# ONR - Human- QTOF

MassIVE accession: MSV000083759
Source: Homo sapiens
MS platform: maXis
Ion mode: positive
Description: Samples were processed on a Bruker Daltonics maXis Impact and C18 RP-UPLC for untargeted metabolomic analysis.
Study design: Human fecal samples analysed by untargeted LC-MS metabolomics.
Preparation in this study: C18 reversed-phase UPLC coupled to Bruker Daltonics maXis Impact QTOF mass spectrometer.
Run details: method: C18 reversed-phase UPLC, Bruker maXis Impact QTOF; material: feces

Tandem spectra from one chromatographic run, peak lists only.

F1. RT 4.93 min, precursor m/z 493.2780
Mass | I(rel)
---: | ---:
135.079 | 7
151.076 | 4
165.054 | 4
227.126 | 5
251.120 | 4
273.223 | 10
291.159 | 4
414.344 | 5
433.222 | 5
473.205 | 6
473.251 | 9
475.266 | 11
476.232 | 4
490.256 | 4
491.259 | 100
493.276 | 97

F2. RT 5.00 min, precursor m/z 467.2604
Mass | I(rel)
---: | ---:
123.043 | 7
125.094 | 7
151.075 | 6
207.098 | 7
223.096 | 6
251.124 | 42
252.127 | 6
265.140 | 7
293.134 | 6
307.152 | 11
309.156 | 7
323.147 | 7
349.161 | 25
351.181 | 11
363.177 | 14
407.202 | 12
447.236 | 10
449.247 | 11
464.240 | 9
464.267 | 11
465.248 | 100
467.256 | 61

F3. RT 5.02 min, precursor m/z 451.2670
Mass | I(rel)
---: | ---:
123.043 | 3
125.096 | 3
149.096 | 4
165.089 | 4
209.125 | 3
233.115 | 3
249.148 | 4
251.124 | 11
265.141 | 4
277.139 | 3
333.202 | 4
335.185 | 12
336.187 | 3
391.209 | 3
393.227 | 6
404.290 | 5
430.326 | 5
431.231 | 4
433.257 | 8
448.274 | 4
449.250 | 72
451.265 | 100

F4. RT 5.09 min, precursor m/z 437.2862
Mass | I(rel)
---: | ---:
417.253 | 6
419.274 | 4
435.236 | 69
435.268 | 100
437.284 | 41

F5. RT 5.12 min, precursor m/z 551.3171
Mass | I(rel)
---: | ---:
126.091 | 5
299.174 | 43
300.182 | 96
301.189 | 73
302.193 | 13
424.259 | 74
425.265 | 40
426.273 | 55
427.277 | 15
549.342 | 100
551.320 | 29

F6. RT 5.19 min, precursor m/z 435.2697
Mass | I(rel)
---: | ---:
125.096 | 2
144.045 | 2
165.092 | 1
207.098 | 1
221.079 | 1
233.118 | 2
251.125 | 3
319.151 | 15
320.159 | 3
333.162 | 1
335.180 | 7
336.188 | 1
361.164 | 2
377.194 | 3
377.233 | 2
378.202 | 1
417.230 | 2
417.265 | 4
419.238 | 1
433.218 | 9
433.255 | 15
435.270 | 100

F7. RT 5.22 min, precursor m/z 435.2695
Mass | I(rel)
---: | ---:
95.085 | 2
125.094 | 2
146.026 | 3
213.111 | 2
227.127 | 2
235.095 | 2
251.124 | 5
319.151 | 22
320.156 | 5
333.164 | 2
335.186 | 4
361.162 | 4
377.191 | 4
377.228 | 2
417.228 | 3
417.262 | 7
418.266 | 3
419.238 | 2
419.274 | 2
433.219 | 14
433.254 | 21
435.270 | 100

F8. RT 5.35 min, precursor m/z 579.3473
Mass | I(rel)
---: | ---:
183.103 | 4
193.120 | 4
335.151 | 4
335.187 | 5
337.197 | 5
379.211 | 5
437.256 | 5
461.252 | 4
463.264 | 13
465.278 | 10
477.281 | 4
519.294 | 6
521.306 | 11
522.318 | 7
523.320 | 4
576.323 | 14
577.333 | 96
579.349 | 100

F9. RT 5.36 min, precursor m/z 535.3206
Mass | I(rel)
---: | ---:
139.074 | 4
165.089 | 5
191.099 | 3
251.125 | 5
291.158 | 5
307.151 | 4
309.163 | 7
319.152 | 3
333.170 | 3
335.181 | 8
379.209 | 3
417.222 | 4
419.237 | 20
421.255 | 4
477.270 | 4
517.277 | 5
517.316 | 5
532.258 | 5
532.296 | 6
533.275 | 36
533.307 | 56
535.322 | 100

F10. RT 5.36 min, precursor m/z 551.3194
Mass | I(rel)
---: | ---:
126.091 | 9
151.113 | 7
184.072 | 14
194.092 | 8
207.137 | 6
251.123 | 12
265.140 | 7
279.152 | 7
291.155 | 13
309.166 | 8
335.147 | 7
335.183 | 27
433.227 | 7
435.239 | 12
491.265 | 8
533.314 | 9
548.291 | 10
548.324 | 11
548.371 | 14
549.303 | 100
549.396 | 59
551.318 | 94

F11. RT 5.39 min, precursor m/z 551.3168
Mass | I(rel)
---: | ---:
184.073 | 7
190.096 | 5
191.105 | 8
207.099 | 9
225.110 | 8
233.112 | 6
251.126 | 7
265.139 | 6
279.156 | 8
291.157 | 11
309.168 | 8
335.147 | 7
335.181 | 15
351.174 | 5
393.224 | 10
433.219 | 9
435.239 | 11
491.261 | 10
493.272 | 13
548.333 | 16
549.304 | 91
551.317 | 100

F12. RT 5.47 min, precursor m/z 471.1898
Mass | I(rel)
---: | ---:
121.100 | 7
137.098 | 8
205.123 | 8
209.049 | 22
219.101 | 7
227.060 | 69
227.129 | 10
241.075 | 9
245.069 | 93
246.075 | 16
263.078 | 76
264.078 | 11
283.083 | 30
301.095 | 99
302.104 | 12
319.102 | 22
453.174 | 9
457.254 | 8
468.267 | 13
468.295 | 12
469.269 | 17
471.189 | 100

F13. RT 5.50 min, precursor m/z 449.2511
Mass | I(rel)
---: | ---:
109.064 | 6
124.085 | 17
134.058 | 7
149.093 | 8
150.053 | 9
162.124 | 6
163.075 | 9
179.104 | 6
186.030 | 10
195.099 | 10
204.044 | 14
216.135 | 11
225.110 | 8
249.146 | 7
251.123 | 7
265.139 | 7
278.139 | 18
291.156 | 8
309.165 | 8
333.169 | 8
447.237 | 50
449.251 | 100

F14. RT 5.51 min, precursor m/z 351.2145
Mass | I(rel)
---: | ---:
95.087 | 6
107.086 | 6
109.063 | 4
110.976 | 4
119.083 | 5
121.098 | 6
123.079 | 4
153.093 | 5
157.096 | 6
159.081 | 5
227.056 | 4
231.140 | 4
237.042 | 5
333.209 | 4
349.195 | 32
351.213 | 100

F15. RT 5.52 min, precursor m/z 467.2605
Mass | I(rel)
---: | ---:
99.044 | 5
99.083 | 5
105.069 | 5
107.050 | 4
123.042 | 7
125.095 | 8
165.124 | 5
191.107 | 6
209.115 | 4
225.112 | 4
251.132 | 9
277.139 | 6
337.197 | 5
349.160 | 4
349.201 | 5
419.279 | 8
421.255 | 9
464.269 | 10
465.204 | 9
465.250 | 44
465.281 | 100
467.261 | 40

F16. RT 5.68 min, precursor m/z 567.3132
Mass | I(rel)
---: | ---:
165.090 | 6
249.144 | 6
251.125 | 36
252.129 | 5
293.134 | 6
351.179 | 7
449.281 | 6
549.294 | 4
564.358 | 30
565.369 | 100
567.311 | 21

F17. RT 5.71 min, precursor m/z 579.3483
Mass | I(rel)
---: | ---:
123.043 | 4
277.137 | 5
337.200 | 4
351.173 | 5
361.197 | 5
363.215 | 13
364.218 | 7
379.205 | 5
419.238 | 6
437.254 | 9
461.246 | 9
463.265 | 12
519.294 | 7
521.305 | 9
523.315 | 4
576.321 | 13
577.334 | 100
579.348 | 88

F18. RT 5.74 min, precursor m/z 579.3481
Mass | I(rel)
---: | ---:
193.123 | 4
195.101 | 4
293.173 | 4
321.172 | 4
335.184 | 4
361.198 | 5
363.214 | 10
379.205 | 5
435.233 | 5
461.250 | 12
463.266 | 12
477.282 | 4
519.294 | 8
521.306 | 14
522.312 | 4
561.335 | 5
576.321 | 15
577.333 | 100
579.349 | 79

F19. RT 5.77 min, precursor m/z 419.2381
Mass | I(rel)
---: | ---:
105.071 | 3
107.086 | 5
109.100 | 4
114.095 | 3
123.041 | 5
147.082 | 3
168.102 | 4
191.105 | 7
205.121 | 3
211.091 | 5
229.143 | 5
233.116 | 11
265.136 | 4
359.222 | 4
363.204 | 3
401.230 | 5
416.356 | 4
417.185 | 5
417.222 | 29
417.261 | 29
419.240 | 100

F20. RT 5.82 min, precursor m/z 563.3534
Mass | I(rel)
---: | ---:
123.079 | 3
125.096 | 3
135.079 | 3
153.091 | 3
167.069 | 4
171.103 | 4
213.112 | 11
227.127 | 10
251.125 | 8
265.143 | 4
267.153 | 3
335.181 | 4
373.182 | 4
387.200 | 4
421.258 | 4
445.251 | 4
447.269 | 6
505.314 | 7
560.286 | 3
560.330 | 9
561.340 | 71
563.355 | 100

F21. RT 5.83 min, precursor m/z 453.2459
Mass | I(rel)
---: | ---:
119.083 | 7
123.079 | 8
131.087 | 6
133.100 | 5
153.087 | 6
161.095 | 5
163.075 | 8
181.087 | 6
189.127 | 7
193.124 | 7
209.113 | 13
209.153 | 6
225.107 | 7
243.160 | 7
249.143 | 7
265.144 | 8
267.123 | 6
335.182 | 7
433.257 | 13
450.255 | 12
451.266 | 100
453.248 | 57

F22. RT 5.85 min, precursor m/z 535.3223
Mass | I(rel)
---: | ---:
184.072 | 7
191.104 | 7
249.144 | 9
279.154 | 7
291.158 | 6
309.167 | 10
319.153 | 8
333.200 | 8
335.182 | 16
377.192 | 7
393.223 | 21
394.228 | 7
419.241 | 37
433.256 | 7
461.250 | 8
477.279 | 27
515.295 | 6
518.323 | 8
532.318 | 7
533.307 | 91
533.403 | 21
535.323 | 100

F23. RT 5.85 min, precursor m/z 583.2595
Mass | I(rel)
---: | ---:
107.085 | 8
123.078 | 6
125.096 | 5
139.077 | 5
193.123 | 7
211.092 | 5
227.122 | 6
249.109 | 6
251.125 | 5
297.122 | 82
298.125 | 25
299.139 | 12
323.183 | 6
365.195 | 5
395.168 | 7
423.205 | 5
464.271 | 7
521.307 | 5
563.351 | 5
580.349 | 50
581.361 | 51
583.263 | 100

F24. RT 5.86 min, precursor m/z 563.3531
Mass | I(rel)
---: | ---:
97.102 | 3
143.106 | 4
161.094 | 2
171.099 | 4
213.110 | 3
227.127 | 9
235.130 | 3
249.147 | 3
251.125 | 8
295.149 | 3
351.183 | 3
373.187 | 4
397.222 | 3
419.239 | 2
421.257 | 2
447.272 | 10
503.285 | 4
505.316 | 6
543.280 | 3
560.331 | 8
561.338 | 59
563.354 | 100

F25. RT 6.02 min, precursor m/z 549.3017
Mass | I(rel)
---: | ---:
109.065 | 4
163.075 | 4
179.104 | 5
193.120 | 8
207.137 | 4
251.122 | 4
279.160 | 4
309.168 | 6
335.180 | 8
347.179 | 5
363.206 | 4
407.232 | 4
433.261 | 6
546.309 | 8
546.350 | 16
547.359 | 100

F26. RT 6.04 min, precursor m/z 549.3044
Mass | I(rel)
---: | ---:
123.041 | 4
125.096 | 4
179.105 | 4
191.106 | 4
249.146 | 6
251.127 | 4
307.150 | 4
333.166 | 4
435.237 | 5
546.347 | 13
547.317 | 34
547.360 | 100
549.302 | 36

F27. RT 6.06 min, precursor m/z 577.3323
Mass | I(rel)
---: | ---:
171.100 | 7
177.090 | 6
191.105 | 7
227.127 | 17
349.199 | 8
361.196 | 12
363.212 | 19
377.192 | 11
379.211 | 8
419.237 | 9
435.236 | 18
437.247 | 12
461.252 | 20
463.264 | 14
505.278 | 7
519.295 | 7
520.307 | 6
521.309 | 9
557.301 | 9
574.307 | 7
575.319 | 98
577.331 | 100

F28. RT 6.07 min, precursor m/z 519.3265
Mass | I(rel)
---: | ---:
133.099 | 4
151.108 | 3
191.105 | 5
195.097 | 4
217.143 | 4
231.137 | 4
251.125 | 4
265.141 | 4
319.159 | 6
361.206 | 4
363.213 | 10
377.197 | 5
401.193 | 4
419.241 | 4
459.267 | 3
499.309 | 4
501.283 | 3
501.317 | 5
516.278 | 5
516.301 | 6
517.309 | 58
519.326 | 100

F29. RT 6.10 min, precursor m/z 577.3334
Mass | I(rel)
---: | ---:
125.096 | 7
165.091 | 7
171.103 | 7
227.127 | 8
249.143 | 7
361.195 | 14
363.210 | 20
375.220 | 7
419.242 | 10
420.246 | 10
435.233 | 11
436.239 | 7
437.246 | 12
461.248 | 13
463.264 | 17
477.251 | 7
517.302 | 9
519.286 | 11
521.309 | 9
574.309 | 10
575.319 | 82
577.335 | 100

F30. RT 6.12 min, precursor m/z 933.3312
Mass | I(rel)
---: | ---:
177.053 | 5
178.058 | 2
493.260 | 2
563.219 | 4
736.246 | 2
739.274 | 4
929.457 | 2
930.511 | 3
931.336 | 2
931.465 | 2
931.510 | 3
933.333 | 100

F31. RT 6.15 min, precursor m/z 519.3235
Mass | I(rel)
---: | ---:
125.094 | 5
131.085 | 4
163.112 | 7
195.100 | 4
211.097 | 4
249.143 | 5
262.250 | 6
309.166 | 4
335.186 | 11
361.199 | 5
363.217 | 4
395.220 | 5
401.223 | 5
403.205 | 4
413.238 | 17
414.239 | 4
431.245 | 20
432.254 | 5
449.255 | 10
516.318 | 6
517.311 | 86
519.328 | 100

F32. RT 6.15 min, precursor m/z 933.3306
Mass | I(rel)
---: | ---:
165.088 | 7
177.051 | 8
265.143 | 5
309.169 | 5
409.252 | 7
491.260 | 6
739.285 | 9
930.502 | 6
931.313 | 7
931.413 | 7
931.492 | 8
931.535 | 9
933.331 | 100

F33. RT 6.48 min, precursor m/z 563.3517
Mass | I(rel)
---: | ---:
127.112 | 3
151.077 | 3
251.125 | 3
319.190 | 4
335.180 | 4
345.202 | 7
363.215 | 6
403.245 | 5
419.240 | 5
421.254 | 9
422.255 | 4
445.257 | 6
447.275 | 12
448.273 | 4
449.245 | 3
463.263 | 3
503.299 | 6
505.311 | 9
560.325 | 9
561.248 | 5
561.340 | 76
563.354 | 100

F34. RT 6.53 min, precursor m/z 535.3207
Mass | I(rel)
---: | ---:
123.042 | 8
125.095 | 8
136.084 | 9
179.103 | 7
191.104 | 11
249.143 | 8
275.125 | 29
277.138 | 11
277.174 | 8
309.166 | 9
317.137 | 8
333.202 | 10
417.221 | 8
473.289 | 10
475.262 | 9
515.306 | 9
532.291 | 13
532.334 | 11
532.371 | 16
533.233 | 11
533.308 | 92
535.324 | 100

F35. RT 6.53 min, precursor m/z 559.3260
Mass | I(rel)
---: | ---:
97.102 | 9
141.089 | 10
189.114 | 10
191.104 | 17
277.212 | 9
289.146 | 9
299.254 | 11
345.203 | 18
361.194 | 9
363.211 | 10
401.232 | 11
403.244 | 10
419.236 | 10
421.254 | 14
445.250 | 20
447.276 | 13
501.322 | 10
503.295 | 16
505.314 | 25
556.321 | 12
557.308 | 50
559.325 | 100

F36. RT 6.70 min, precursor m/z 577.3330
Mass | I(rel)
---: | ---:
125.096 | 13
163.114 | 7
191.107 | 9
207.136 | 8
227.125 | 13
249.145 | 20
250.154 | 7
335.182 | 9
337.200 | 11
361.194 | 10
362.201 | 12
363.211 | 7
377.195 | 10
401.229 | 13
419.239 | 15
421.259 | 9
461.251 | 10
463.267 | 11
574.316 | 8
574.341 | 10
575.321 | 79
577.335 | 100

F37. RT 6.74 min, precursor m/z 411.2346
Mass | I(rel)
---: | ---:
84.081 | 14
85.083 | 2
95.087 | 2
129.105 | 4
130.087 | 13
133.063 | 8
147.114 | 3
151.076 | 3
165.092 | 2
171.115 | 2
175.072 | 2
211.088 | 2
263.081 | 2
408.240 | 3
409.211 | 4
409.257 | 5
409.335 | 3
411.233 | 100

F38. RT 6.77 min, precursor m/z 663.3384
Mass | I(rel)
---: | ---:
97.104 | 4
109.100 | 2
123.042 | 3
125.095 | 3
137.094 | 2
140.067 | 3
153.092 | 3
165.090 | 3
171.101 | 3
209.114 | 3
211.092 | 3
227.127 | 4
249.110 | 10
289.177 | 3
391.204 | 3
437.209 | 10
449.247 | 4
475.229 | 16
476.239 | 3
660.376 | 6
661.388 | 24
663.335 | 100

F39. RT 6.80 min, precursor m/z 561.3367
Mass | I(rel)
---: | ---:
109.101 | 5
189.108 | 5
193.122 | 5
195.096 | 5
227.126 | 14
228.127 | 6
319.190 | 5
333.168 | 5
345.208 | 5
347.214 | 5
355.210 | 5
361.232 | 5
403.242 | 8
421.252 | 5
443.241 | 6
445.254 | 11
446.255 | 5
447.277 | 6
503.290 | 5
558.319 | 12
559.324 | 60
561.339 | 100

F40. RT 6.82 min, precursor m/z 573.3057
Mass | I(rel)
---: | ---:
125.097 | 4
155.009 | 17
184.072 | 7
227.125 | 5
239.233 | 4
313.274 | 100
314.277 | 24
571.322 | 9
573.302 | 8

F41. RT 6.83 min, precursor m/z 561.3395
Mass | I(rel)
---: | ---:
95.085 | 4
171.099 | 5
184.071 | 4
335.187 | 6
345.206 | 9
353.183 | 4
357.151 | 5
361.201 | 8
361.227 | 6
401.231 | 9
405.228 | 6
419.241 | 6
420.239 | 6
421.250 | 8
445.261 | 10
447.276 | 10
491.304 | 5
503.297 | 6
505.315 | 8
558.314 | 6
559.323 | 48
561.337 | 100

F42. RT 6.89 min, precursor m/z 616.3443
Mass | I(rel)
---: | ---:
155.106 | 27
167.106 | 28
171.104 | 46
188.091 | 64
189.109 | 48
227.126 | 53
286.068 | 63
313.274 | 94
331.954 | 29
427.231 | 26
437.204 | 28
457.983 | 25
475.995 | 85
477.988 | 53
515.304 | 34
532.298 | 27
533.302 | 30
540.003 | 95
558.017 | 48
613.339 | 85
614.369 | 33
616.352 | 100

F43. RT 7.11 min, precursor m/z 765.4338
Mass | I(rel)
---: | ---:
123.048 | 6
153.092 | 7
155.098 | 6
167.063 | 6
185.097 | 6
211.092 | 6
227.128 | 13
245.137 | 7
251.126 | 8
293.207 | 8
335.181 | 8
353.226 | 8
375.222 | 6
425.213 | 7
437.209 | 14
579.339 | 7
761.420 | 7
762.425 | 16
762.491 | 13
763.329 | 6
763.430 | 57
765.432 | 100

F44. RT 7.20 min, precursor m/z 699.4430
Mass | I(rel)
---: | ---:
157.100 | 2
165.091 | 1
181.121 | 1
223.139 | 2
227.128 | 3
228.133 | 2
245.136 | 2
287.119 | 1
417.228 | 1
441.358 | 2
497.298 | 2
497.363 | 1
510.317 | 2
511.305 | 2
559.318 | 1
681.441 | 2
683.433 | 1
696.366 | 5
696.433 | 5
697.342 | 5
697.426 | 14
699.443 | 100

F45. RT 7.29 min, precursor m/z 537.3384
Mass | I(rel)
---: | ---:
93.070 | 2
123.042 | 2
133.098 | 2
135.114 | 2
149.096 | 1
153.089 | 2
171.099 | 1
179.104 | 2
189.165 | 2
209.076 | 1
209.117 | 1
211.093 | 2
227.131 | 1
251.121 | 2
293.210 | 1
347.216 | 7
393.253 | 1
419.270 | 2
477.287 | 2
534.317 | 3
535.323 | 20
537.339 | 100

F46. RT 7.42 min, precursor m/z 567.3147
Mass | I(rel)
---: | ---:
121.064 | 5
133.101 | 5
146.060 | 4
155.104 | 5
165.093 | 5
171.103 | 5
175.113 | 4
193.082 | 4
209.116 | 6
211.093 | 11
213.113 | 5
215.141 | 4
227.127 | 7
365.136 | 7
379.210 | 21
380.216 | 5
393.229 | 9
394.222 | 4
423.201 | 15
564.353 | 18
565.370 | 62
567.316 | 100

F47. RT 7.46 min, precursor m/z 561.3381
Mass | I(rel)
---: | ---:
97.103 | 8
153.088 | 8
159.114 | 7
165.090 | 9
177.089 | 8
193.117 | 11
227.128 | 11
235.132 | 7
333.207 | 8
345.201 | 26
346.206 | 12
403.244 | 8
419.248 | 9
445.254 | 9
446.257 | 8
447.279 | 8
503.298 | 8
505.316 | 8
545.379 | 8
558.335 | 11
559.326 | 74
561.336 | 100

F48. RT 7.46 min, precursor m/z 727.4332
Mass | I(rel)
---: | ---:
107.084 | 4
125.094 | 6
175.113 | 4
177.087 | 3
213.115 | 5
223.092 | 3
223.142 | 4
227.127 | 16
228.129 | 3
288.147 | 4
379.223 | 4
397.225 | 6
401.220 | 6
415.225 | 6
416.201 | 3
455.313 | 3
523.252 | 3
689.430 | 3
724.408 | 9
724.448 | 14
725.419 | 28
727.432 | 100

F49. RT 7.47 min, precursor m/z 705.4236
Mass | I(rel)
---: | ---:
125.097 | 5
135.081 | 4
143.106 | 4
155.106 | 4
165.129 | 3
167.108 | 4
191.072 | 3
193.123 | 5
197.078 | 4
209.118 | 3
226.952 | 3
247.204 | 4
267.159 | 4
321.178 | 3
425.252 | 4
519.328 | 4
545.351 | 4
547.320 | 5
591.357 | 4
702.418 | 12
703.431 | 29
705.421 | 100

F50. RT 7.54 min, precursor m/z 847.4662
Mass | I(rel)
---: | ---:
107.084 | 1
123.082 | 2
165.087 | 1
167.103 | 1
193.117 | 1
227.129 | 1
379.179 | 1
421.266 | 3
422.276 | 1
433.226 | 1
491.217 | 1
591.225 | 5
592.232 | 2
659.362 | 1
685.408 | 2
745.424 | 1
843.463 | 1
844.416 | 1
844.455 | 2
844.508 | 2
845.473 | 6
847.465 | 100

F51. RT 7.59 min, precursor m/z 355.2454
Mass | I(rel)
---: | ---:
109.102 | 5
227.057 | 11
355.245 | 100

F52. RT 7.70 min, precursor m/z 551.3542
Mass | I(rel)
---: | ---:
109.066 | 2
119.084 | 2
125.096 | 2
133.103 | 2
137.132 | 3
173.131 | 3
211.093 | 3
223.132 | 2
227.127 | 2
233.115 | 5
245.139 | 2
255.095 | 2
287.150 | 2
339.251 | 9
345.236 | 6
351.211 | 2
375.243 | 2
379.203 | 2
433.252 | 2
548.363 | 8
549.342 | 27
551.355 | 100

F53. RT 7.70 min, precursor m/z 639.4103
Mass | I(rel)
---: | ---:
125.098 | 5
133.099 | 5
153.093 | 4
241.155 | 5
321.206 | 16
339.219 | 61
340.222 | 19
341.203 | 6
345.236 | 5
357.231 | 100
358.232 | 21
375.239 | 42
376.256 | 7
435.319 | 5
449.289 | 4
451.317 | 5
453.312 | 5
636.408 | 10
637.357 | 18
637.396 | 37
639.408 | 85

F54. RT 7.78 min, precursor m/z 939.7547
Mass | I(rel)
---: | ---:
339.219 | 19
345.237 | 20
357.232 | 37
358.234 | 7
375.241 | 20
637.474 | 5
639.488 | 100
640.489 | 48
641.497 | 11
937.545 | 6

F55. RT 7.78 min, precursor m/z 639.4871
Mass | I(rel)
---: | ---:
137.133 | 6
321.207 | 18
339.220 | 90
340.223 | 19
355.215 | 6
357.232 | 100
358.234 | 18
359.239 | 4
375.240 | 37
376.248 | 13
636.422 | 8
637.399 | 19
639.486 | 23

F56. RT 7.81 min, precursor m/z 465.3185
Mass | I(rel)
---: | ---:
93.068 | 5
95.085 | 7
119.087 | 4
149.095 | 4
174.140 | 4
193.122 | 4
293.179 | 4
294.316 | 5
312.324 | 5
462.296 | 14
463.300 | 47
463.352 | 7
465.319 | 100

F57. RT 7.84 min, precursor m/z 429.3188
Mass | I(rel)
---: | ---:
95.087 | 4
117.068 | 3
121.103 | 4
135.114 | 4
145.101 | 3
147.114 | 5
153.131 | 4
163.145 | 4
165.088 | 9
311.292 | 9
324.329 | 3
339.229 | 3
427.201 | 5
427.231 | 4
429.318 | 100

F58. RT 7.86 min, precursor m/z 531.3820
Mass | I(rel)
---: | ---:
107.087 | 2
149.097 | 1
157.085 | 2
159.080 | 1
193.083 | 1
197.124 | 1
227.128 | 1
249.141 | 2
319.181 | 1
345.251 | 1
415.244 | 2
417.261 | 1
495.355 | 1
497.325 | 1
513.357 | 2
528.332 | 2
529.350 | 17
531.385 | 100

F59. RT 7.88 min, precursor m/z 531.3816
Mass | I(rel)
---: | ---:
119.087 | 1
123.081 | 1
125.095 | 1
165.085 | 1
167.106 | 1
187.152 | 1
193.120 | 2
209.080 | 1
227.128 | 2
249.144 | 1
319.185 | 2
343.216 | 1
375.250 | 1
389.269 | 1
415.272 | 1
445.299 | 1
465.317 | 1
497.319 | 1
528.341 | 2
529.263 | 1
529.348 | 14
531.384 | 100

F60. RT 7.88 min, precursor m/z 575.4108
Mass | I(rel)
---: | ---:
125.096 | 1
133.104 | 1
149.099 | 2
151.116 | 1
189.159 | 1
193.122 | 1
209.117 | 1
221.111 | 1
261.146 | 2
291.167 | 1
317.170 | 2
335.222 | 1
349.196 | 1
365.258 | 2
367.284 | 1
368.289 | 1
373.226 | 1
405.219 | 1
572.358 | 1
573.338 | 9
573.367 | 7
575.412 | 100

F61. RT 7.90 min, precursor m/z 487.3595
Mass | I(rel)
---: | ---:
95.086 | 2
137.094 | 1
145.101 | 1
189.115 | 1
191.105 | 1
236.129 | 1
443.309 | 1
471.312 | 7
472.310 | 2
484.294 | 1
485.248 | 1
485.291 | 3
485.323 | 3
485.357 | 3
487.361 | 100

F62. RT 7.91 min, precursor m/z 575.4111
Mass | I(rel)
---: | ---:
109.102 | 1
119.083 | 2
163.078 | 1
191.106 | 1
193.119 | 2
215.123 | 2
233.111 | 2
237.102 | 1
249.110 | 1
265.043 | 1
283.266 | 2
307.186 | 2
335.214 | 2
343.220 | 2
367.281 | 1
415.214 | 1
515.349 | 1
559.365 | 1
572.331 | 2
572.403 | 2
573.341 | 9
575.412 | 100

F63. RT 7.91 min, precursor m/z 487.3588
Mass | I(rel)
---: | ---:
95.085 | 2
107.088 | 2
121.100 | 1
193.122 | 1
195.027 | 1
203.180 | 1
471.310 | 4
485.282 | 3
485.321 | 4
485.357 | 4
487.360 | 100
